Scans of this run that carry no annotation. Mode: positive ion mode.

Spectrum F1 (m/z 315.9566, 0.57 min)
[122.9247, 14],
[164.0083, 45],
[179.9823, 100]

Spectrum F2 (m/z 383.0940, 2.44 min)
[89.8756, 2],
[96.9603, 2],
[118.0547, 2],
[185.0422, 25],
[221.0411, 14],
[243.0683, 2],
[383.0932, 100]

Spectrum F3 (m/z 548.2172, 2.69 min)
[85.0290, 3],
[86.0064, 2],
[132.0115, 23],
[201.1273, 29],
[214.1002, 2],
[215.0463, 2],
[217.1224, 4],
[219.1378, 13],
[229.1221, 6],
[230.1268, 3],
[231.1366, 3],
[233.1178, 14],
[243.0831, 3],
[245.1414, 3],
[247.1335, 5],
[332.1286, 3],
[350.1420, 100],
[382.0496, 2],
[454.0678, 3],
[512.1948, 6]

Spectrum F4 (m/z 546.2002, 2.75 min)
[85.0288, 3],
[88.0398, 4],
[101.0967, 2],
[120.9959, 15],
[132.0110, 4],
[138.0219, 32],
[140.0689, 3],
[199.1115, 43],
[200.1185, 3],
[201.1269, 4],
[215.1066, 5],
[217.1219, 9],
[217.8382, 2],
[227.1072, 7],
[229.1221, 73],
[230.1300, 100],
[245.1169, 16],
[261.0945, 19],
[279.1050, 4],
[348.1253, 8],
[366.1363, 3],
[485.8297, 2]

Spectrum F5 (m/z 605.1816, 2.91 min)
[175.0342, 7],
[213.0308, 3],
[217.0467, 23],
[274.9432, 4],
[313.7120, 3],
[321.2339, 4],
[330.8030, 3],
[361.0879, 17],
[402.6815, 4],
[429.1367, 4],
[468.2942, 3],
[475.3994, 4],
[605.1802, 100]

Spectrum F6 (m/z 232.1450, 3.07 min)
[173.1327, 4],
[186.1037, 3],
[186.1357, 3],
[187.1118, 6],
[199.1099, 3],
[201.1272, 100],
[214.1311, 13],
[232.1455, 28]

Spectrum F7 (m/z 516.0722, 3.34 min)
[159.0439, 4],
[173.1325, 3],
[187.1116, 5],
[187.1482, 3],
[190.0626, 3],
[191.0702, 30],
[199.1482, 3],
[215.1430, 66],
[220.9895, 4],
[232.9894, 8],
[233.1535, 100],
[248.9845, 4],
[250.9996, 4],
[261.9920, 3],
[263.9714, 14],
[265.0154, 5],
[276.9791, 5],
[277.9865, 6],
[282.0194, 3],
[307.9977, 11],
[309.0059, 7],
[498.1687, 3]

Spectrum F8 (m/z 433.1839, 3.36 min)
[81.0705, 1],
[133.1018, 1],
[159.1169, 1],
[169.0235, 2],
[189.1278, 1],
[190.1305, 1],
[207.1378, 2],
[208.1411, 3],
[211.0337, 3],
[217.1582, 1],
[218.1624, 2],
[240.1120, 2],
[241.0445, 5],
[243.0602, 1],
[253.0837, 1],
[255.0601, 33],
[270.1228, 4],
[271.1295, 4],
[273.0708, 31],
[273.1462, 2],
[403.1737, 2],
[433.1830, 100]

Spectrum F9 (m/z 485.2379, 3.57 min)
[85.0290, 33],
[87.0080, 12],
[95.0859, 18],
[97.0287, 15],
[105.0187, 23],
[105.0703, 16],
[107.0857, 17],
[109.0286, 11],
[109.1015, 12],
[119.0857, 14],
[127.0391, 31],
[131.0857, 11],
[145.1010, 30],
[159.1169, 30],
[161.1326, 10],
[173.1326, 18],
[201.1637, 100],
[207.1742, 10],
[219.1744, 86],
[237.1846, 55],
[467.2234, 10],
[485.2349, 89]

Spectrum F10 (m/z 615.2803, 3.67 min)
[81.0707, 8],
[83.0498, 5],
[85.0287, 6],
[105.0693, 5],
[107.0863, 5],
[117.8393, 5],
[127.0392, 5],
[147.1168, 7],
[157.1017, 7],
[159.1163, 6],
[165.0812, 5],
[187.1503, 6],
[189.0722, 5],
[205.1584, 10],
[229.1016, 6],
[229.1243, 7],
[275.2010, 7],
[357.8786, 5],
[377.0839, 9],
[404.1991, 5],
[436.0394, 6],
[615.2836, 100]

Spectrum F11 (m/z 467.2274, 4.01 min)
[85.0289, 35],
[95.0860, 22],
[97.0289, 14],
[105.0186, 13],
[105.0703, 14],
[107.0858, 14],
[109.0288, 18],
[109.1015, 12],
[119.0858, 21],
[127.0391, 26],
[145.1012, 26],
[147.1170, 16],
[159.0285, 13],
[159.1168, 34],
[161.1325, 13],
[173.1325, 26],
[187.1481, 13],
[201.1638, 55],
[203.1793, 22],
[219.1741, 25],
[417.1879, 15],
[467.2249, 100]

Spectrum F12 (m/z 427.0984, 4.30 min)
[105.0702, 8],
[133.0648, 18],
[161.0235, 15],
[161.0596, 100],
[175.0392, 3],
[189.0183, 24],
[189.0543, 22],
[193.0497, 8],
[193.0860, 8],
[203.0674, 7],
[207.0288, 35],
[207.0646, 15],
[221.0452, 28],
[221.0804, 60],
[251.1064, 3],
[263.0713, 3],
[291.0647, 4],
[317.0443, 3],
[323.0894, 5],
[351.0857, 3],
[377.0611, 5],
[409.1253, 3]

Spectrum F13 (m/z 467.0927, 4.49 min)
[197.0209, 19],
[203.0674, 8],
[229.0470, 100],
[231.0259, 4],
[231.0623, 3],
[261.0726, 4],
[263.0887, 8],
[359.0900, 4],
[391.1163, 3],
[411.1033, 3],
[435.1082, 4],
[439.0983, 5],
[467.0925, 52]

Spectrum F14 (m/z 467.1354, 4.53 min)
[145.1015, 3],
[197.0209, 25],
[198.0288, 74],
[201.0525, 8],
[201.1641, 5],
[202.0602, 9],
[203.0683, 4],
[203.1782, 2],
[229.0470, 100],
[230.0551, 7],
[231.0632, 3],
[259.0569, 3],
[260.0648, 3],
[261.0731, 34],
[263.0887, 3],
[359.0883, 13],
[375.0851, 3],
[391.1144, 11],
[403.0778, 5],
[407.1115, 12],
[435.1060, 17],
[439.1387, 11]

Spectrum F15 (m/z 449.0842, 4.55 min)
[119.0858, 3],
[147.0443, 3],
[175.0388, 11],
[176.0422, 6],
[193.0490, 10],
[194.0533, 7],
[207.0651, 36],
[208.0688, 31],
[213.0370, 5],
[228.0396, 3],
[229.0481, 3],
[231.0477, 4],
[243.0262, 100],
[244.0345, 3],
[259.1670, 29],
[285.0936, 5],
[296.1330, 3],
[389.1913, 3],
[405.0942, 43],
[431.2021, 4],
[445.2599, 3],
[449.0855, 28]

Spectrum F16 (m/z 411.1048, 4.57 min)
[159.0441, 4],
[173.0239, 6],
[187.0394, 9],
[189.0540, 4],
[191.0340, 7],
[191.0700, 4],
[193.0511, 4],
[205.0497, 42],
[206.0590, 6],
[207.0660, 5],
[219.0653, 11],
[263.0707, 8],
[291.0647, 9],
[301.0505, 4],
[319.0601, 11],
[323.0897, 4],
[347.0556, 9],
[351.0865, 9],
[370.1991, 3],
[379.0801, 12],
[397.0914, 4],
[411.1045, 100]

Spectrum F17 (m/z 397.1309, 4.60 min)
[119.0857, 3],
[131.0491, 5],
[147.0442, 2],
[159.0440, 43],
[175.0387, 8],
[189.0545, 24],
[190.0623, 14],
[191.0343, 6],
[191.0702, 100],
[193.0497, 2],
[205.0494, 12],
[206.0572, 11],
[207.0646, 4],
[277.0853, 3],
[305.0791, 3],
[319.0962, 3],
[337.1078, 2],
[347.0919, 2],
[365.1018, 11],
[379.3133, 4],
[397.1297, 6]

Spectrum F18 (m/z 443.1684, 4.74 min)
[159.0449, 2],
[173.0234, 2],
[177.0553, 4],
[191.0707, 5],
[199.0361, 7],
[201.0535, 2],
[203.0682, 3],
[205.0494, 14],
[231.0630, 25],
[233.0799, 3],
[235.0940, 91],
[319.0625, 3],
[357.1995, 2],
[375.2122, 5],
[379.0801, 2],
[411.1105, 4],
[443.1679, 100]

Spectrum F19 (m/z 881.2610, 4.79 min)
[101.0867, 3],
[192.1591, 2],
[197.0208, 15],
[198.0286, 5],
[199.0368, 6],
[229.0469, 100],
[230.0534, 3],
[231.0635, 10],
[286.2997, 2],
[373.0676, 13],
[377.0966, 5],
[391.1123, 12],
[405.0943, 21],
[419.1099, 5],
[437.1208, 46],
[451.1366, 15],
[469.1502, 29],
[759.6068, 3]

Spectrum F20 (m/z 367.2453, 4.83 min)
[95.0101, 4],
[109.0217, 3],
[125.0184, 3],
[255.1328, 16],
[299.1227, 43],
[307.0975, 6],
[325.8700, 3],
[335.0909, 12],
[367.2451, 100]

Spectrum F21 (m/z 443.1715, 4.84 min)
[145.8692, 3],
[177.0539, 4],
[191.0339, 5],
[199.0373, 4],
[205.0492, 33],
[227.7439, 3],
[231.0631, 12],
[235.0941, 100],
[237.1315, 5],
[274.0498, 3],
[349.2581, 4],
[375.2117, 14],
[443.1675, 9]

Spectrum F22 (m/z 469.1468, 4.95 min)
[83.0610, 4],
[177.0552, 6],
[191.0704, 6],
[197.0210, 21],
[198.0284, 10],
[199.0363, 18],
[213.0524, 7],
[217.0835, 8],
[229.0469, 100],
[231.0263, 6],
[231.0625, 42],
[245.0777, 11],
[261.0732, 55],
[373.0667, 16],
[377.1005, 6],
[391.1140, 8],
[405.0944, 22],
[419.1086, 7],
[423.1419, 4],
[437.1184, 45],
[451.1359, 16],
[469.1426, 86]

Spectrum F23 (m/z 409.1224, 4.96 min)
[143.0469, 9],
[174.0650, 9],
[201.0526, 2],
[202.0600, 60],
[203.0680, 13],
[229.0469, 8],
[230.0548, 25],
[269.1359, 2],
[337.1398, 11],
[349.1046, 7],
[365.1360, 5],
[381.1306, 100],
[409.1245, 85]

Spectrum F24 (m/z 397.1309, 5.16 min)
[119.0856, 3],
[159.0439, 29],
[161.0598, 2],
[175.0392, 3],
[189.0546, 24],
[190.0625, 4],
[191.0701, 100],
[207.0653, 6],
[249.0912, 2],
[277.0860, 6],
[289.0853, 2],
[305.0809, 4],
[319.0956, 3],
[333.0751, 4],
[337.0700, 4],
[337.1063, 6],
[347.0923, 3],
[365.0629, 8],
[365.1034, 12],
[379.3120, 7],
[397.1287, 3]

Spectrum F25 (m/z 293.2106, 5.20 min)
[79.0549, 23],
[81.0705, 44],
[83.0861, 13],
[91.0547, 19],
[93.0702, 23],
[95.0495, 20],
[95.0860, 18],
[97.1017, 16],
[105.0701, 28],
[107.0859, 43],
[119.0855, 32],
[121.1015, 23],
[123.0810, 18],
[131.0855, 16],
[133.1013, 25],
[137.0958, 25],
[145.1012, 14],
[147.1167, 17],
[149.0963, 14],
[159.1165, 14],
[275.2003, 70],
[293.2083, 100]

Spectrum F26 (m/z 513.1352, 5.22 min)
[77.0838, 4],
[93.9665, 5],
[191.0719, 5],
[231.0257, 5],
[356.0691, 4],
[413.1561, 6],
[425.1610, 11],
[437.1197, 49],
[449.0842, 100],
[457.1457, 14],
[469.1480, 19],
[481.1080, 48],
[485.1484, 6],
[513.1353, 75]

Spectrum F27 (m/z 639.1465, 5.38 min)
[227.0311, 59],
[227.0538, 3],
[228.0160, 4],
[228.0390, 93],
[229.0470, 100],
[246.0478, 2],
[277.0777, 2],
[365.0997, 3],
[390.1080, 16],
[433.0884, 12],
[595.1599, 3]

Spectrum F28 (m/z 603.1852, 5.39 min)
[119.0862, 4],
[131.0492, 5],
[159.0440, 47],
[189.0551, 9],
[191.0701, 100],
[207.0668, 3],
[262.1364, 2],
[305.0815, 4],
[337.1045, 5],
[347.0916, 3],
[365.1028, 6],
[528.1584, 3],
[539.5629, 4],
[603.1858, 48]

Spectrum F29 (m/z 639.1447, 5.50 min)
[149.0596, 2],
[177.0542, 6],
[178.0576, 2],
[191.0705, 4],
[192.0731, 2],
[227.0313, 58],
[228.0391, 80],
[229.0469, 100],
[247.0569, 2],
[366.1032, 3],
[433.0894, 13],
[434.0970, 6]

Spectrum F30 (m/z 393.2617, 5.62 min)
[95.0857, 5],
[138.1344, 7],
[149.0240, 7],
[150.0273, 6],
[305.0806, 8],
[361.0701, 12],
[393.2605, 100]

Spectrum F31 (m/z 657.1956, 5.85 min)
[84.0774, 3],
[177.0546, 3],
[191.0703, 3],
[213.0523, 7],
[223.0961, 6],
[229.0471, 23],
[231.0619, 3],
[245.0783, 100],
[309.1339, 3],
[309.1679, 4],
[419.1095, 18],
[432.1744, 3],
[451.1353, 5]

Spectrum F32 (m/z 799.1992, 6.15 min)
[110.8494, 2],
[132.0429, 2],
[226.8516, 3],
[227.0319, 15],
[228.0387, 22],
[229.0468, 19],
[309.1652, 4],
[330.9901, 3],
[389.0993, 100],
[407.1106, 5],
[415.1965, 4],
[433.0885, 4]

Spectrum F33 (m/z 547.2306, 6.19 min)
[87.9431, 4],
[207.9466, 4],
[241.0830, 6],
[243.0984, 4],
[257.0787, 5],
[257.1160, 11],
[267.1003, 4],
[269.0781, 100],
[271.0926, 5],
[283.0938, 6],
[284.1020, 26],
[285.1093, 13],
[286.1171, 90]

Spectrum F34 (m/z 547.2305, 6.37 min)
[173.1984, 5],
[243.0990, 6],
[257.1160, 14],
[269.0782, 94],
[271.0928, 7],
[283.0932, 6],
[284.1018, 30],
[285.1105, 11],
[286.1170, 100],
[309.1626, 9],
[462.2554, 6],
[547.2288, 5]

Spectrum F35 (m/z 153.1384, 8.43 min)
[79.9970, 1],
[88.0047, 1],
[89.0025, 18],
[98.0076, 5],
[100.0142, 1],
[101.0118, 3],
[111.0920, 1],
[112.0182, 7],
[117.9598, 9],
[118.9678, 1],
[135.9702, 4],
[140.9754, 2],
[153.1386, 100]

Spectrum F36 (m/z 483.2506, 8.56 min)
[94.0555, 3],
[147.0188, 3],
[210.1018, 5],
[240.2322, 17],
[253.1197, 100],
[263.0009, 4],
[289.9122, 4],
[309.1777, 4],
[455.2536, 4],
[483.2510, 20]

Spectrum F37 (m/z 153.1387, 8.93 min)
[79.9972, 1],
[89.0025, 13],
[92.0066, 1],
[98.0077, 3],
[100.0146, 1],
[101.0114, 3],
[111.0922, 1],
[112.0183, 4],
[112.0873, 1],
[117.9598, 6],
[118.9674, 1],
[135.9703, 2],
[140.9756, 2],
[153.1386, 100]

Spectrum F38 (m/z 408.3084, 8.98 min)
[81.0191, 85],
[94.0268, 37],
[95.0349, 6],
[108.0423, 6],
[122.0581, 8],
[136.0735, 14],
[138.9064, 4],
[150.0889, 19],
[164.1052, 18],
[178.1208, 17],
[192.1363, 14],
[206.1165, 5],
[206.1518, 18],
[221.1753, 31],
[236.1642, 6],
[248.1622, 10],
[250.1775, 100],
[250.2009, 8],
[266.1726, 25],
[309.1934, 5],
[309.2252, 6]

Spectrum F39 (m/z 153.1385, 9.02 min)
[79.9971, 1],
[89.0025, 12],
[98.0078, 2],
[100.0140, 1],
[101.0115, 3],
[111.0919, 1],
[112.0182, 4],
[112.0874, 1],
[117.9597, 6],
[118.9675, 1],
[135.9700, 3],
[140.9754, 2],
[153.1386, 100]

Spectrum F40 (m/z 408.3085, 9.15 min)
[81.0191, 91],
[94.0268, 38],
[95.0349, 9],
[108.0423, 9],
[122.0579, 13],
[136.0732, 11],
[150.0892, 19],
[164.1048, 23],
[178.1205, 15],
[192.1362, 16],
[206.1512, 18],
[215.0857, 6],
[221.0908, 6],
[221.1747, 30],
[236.1631, 10],
[248.1617, 11],
[250.1776, 100],
[266.1727, 17],
[309.2137, 7]

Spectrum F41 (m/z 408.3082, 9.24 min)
[81.0191, 92],
[94.0269, 43],
[108.0425, 8],
[122.0579, 9],
[134.0902, 5],
[136.0737, 12],
[150.0892, 18],
[158.9815, 5],
[164.1050, 19],
[178.1204, 23],
[192.1365, 17],
[193.8638, 4],
[206.1149, 6],
[206.1519, 18],
[220.1671, 5],
[221.1751, 28],
[236.1626, 10],
[248.1615, 7],
[250.1777, 100],
[250.2036, 5],
[266.1723, 21],
[393.2828, 6]

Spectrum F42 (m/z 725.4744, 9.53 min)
[253.1197, 39],
[271.1298, 2],
[451.3555, 4],
[495.3441, 100],
[725.4738, 39]

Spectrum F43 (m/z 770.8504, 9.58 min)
[90.9771, 37],
[114.9579, 2],
[133.1551, 2],
[158.9639, 58],
[161.8533, 3],
[226.9514, 100],
[269.8874, 2],
[294.9400, 4],
[362.9267, 18],
[430.9086, 4],
[610.2231, 3],
[662.5107, 2],
[761.7409, 2]

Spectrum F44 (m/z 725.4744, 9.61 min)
[84.9597, 1],
[106.1453, 1],
[133.8492, 1],
[172.8631, 1],
[253.1197, 24],
[271.1288, 1],
[432.2830, 1],
[451.3535, 2],
[495.3447, 29],
[566.7209, 1],
[725.4740, 100]

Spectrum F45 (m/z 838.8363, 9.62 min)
[90.9771, 34],
[158.9640, 57],
[226.9513, 100],
[232.0065, 2],
[362.9262, 17],
[385.0860, 2],
[430.9121, 12]

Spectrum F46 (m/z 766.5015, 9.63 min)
[253.1198, 14],
[495.3443, 16],
[725.4745, 100]

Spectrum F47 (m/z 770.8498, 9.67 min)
[90.9771, 38],
[158.9641, 55],
[226.9514, 100],
[294.9394, 4],
[362.9251, 15],
[430.9137, 8]

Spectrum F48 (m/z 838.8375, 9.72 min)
[90.9771, 38],
[158.9640, 59],
[226.9514, 100],
[294.9387, 4],
[362.9259, 23],
[430.9135, 12]

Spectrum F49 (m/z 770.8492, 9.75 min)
[90.9771, 44],
[158.9640, 61],
[226.9514, 100],
[294.9386, 4],
[362.9263, 17],
[430.9128, 8]

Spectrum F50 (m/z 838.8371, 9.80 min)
[90.9771, 39],
[158.9640, 57],
[226.9513, 100],
[294.9387, 3],
[362.9259, 20],
[430.9131, 14]

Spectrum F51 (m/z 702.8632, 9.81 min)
[90.9771, 43],
[158.9640, 58],
[226.9514, 100],
[294.9394, 4],
[362.9263, 16],
[430.9112, 3]

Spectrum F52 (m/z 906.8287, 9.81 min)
[90.9771, 37],
[100.0072, 3],
[158.9640, 59],
[193.8015, 3],
[226.0810, 3],
[226.9515, 100],
[226.9730, 6],
[306.8192, 4],
[309.2186, 4],
[362.9260, 17],
[430.9134, 13],
[627.7845, 4]

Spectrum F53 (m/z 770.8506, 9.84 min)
[90.9771, 42],
[158.9640, 53],
[226.9514, 100],
[294.9391, 3],
[362.9252, 15],
[430.9138, 5]

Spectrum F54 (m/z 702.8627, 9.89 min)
[90.9771, 46],
[158.9640, 57],
[226.9513, 100],
[294.9389, 3],
[362.9259, 16],
[430.9141, 3]

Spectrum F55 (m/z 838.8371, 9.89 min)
[90.9771, 33],
[158.9640, 59],
[226.9513, 100],
[294.9394, 5],
[362.9264, 20],
[430.9133, 14]

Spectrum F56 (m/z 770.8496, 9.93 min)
[90.9771, 43],
[158.9640, 53],
[226.9514, 100],
[294.9391, 3],
[362.9257, 17],
[430.9125, 4]

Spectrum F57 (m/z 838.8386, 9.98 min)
[90.9771, 34],
[158.9640, 52],
[226.9512, 100],
[294.9385, 3],
[362.9256, 19],
[430.9139, 11]

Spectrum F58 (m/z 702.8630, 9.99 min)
[90.9771, 43],
[158.9640, 54],
[226.9514, 100],
[294.9384, 3],
[362.9256, 13],
[430.9137, 4]

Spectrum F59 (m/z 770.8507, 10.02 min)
[90.9771, 48],
[158.9640, 60],
[226.9514, 100],
[294.9393, 3],
[362.9261, 18],
[430.9138, 6]

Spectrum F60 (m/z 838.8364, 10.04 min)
[90.9771, 36],
[158.9641, 49],
[226.9513, 100],
[294.9394, 4],
[362.9259, 19],
[430.9136, 13]

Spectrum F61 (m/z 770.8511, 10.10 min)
[90.9771, 41],
[158.9640, 52],
[226.9513, 100],
[294.9390, 3],
[362.9258, 17],
[430.9120, 6]

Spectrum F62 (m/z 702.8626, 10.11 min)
[90.9771, 45],
[158.9640, 55],
[226.9514, 100],
[294.9382, 4],
[362.9257, 16],
[430.9113, 4]

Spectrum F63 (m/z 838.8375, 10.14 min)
[90.9771, 36],
[158.9640, 51],
[226.9513, 100],
[294.9390, 4],
[362.9259, 19],
[430.9122, 13]

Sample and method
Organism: Stachytarpheta cayennensis
Acquired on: Q Exactive
Extract: methanol-water (4:1)
Method: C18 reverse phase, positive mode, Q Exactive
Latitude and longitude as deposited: 21.62 N, 158.02 W
Material: plant
Study: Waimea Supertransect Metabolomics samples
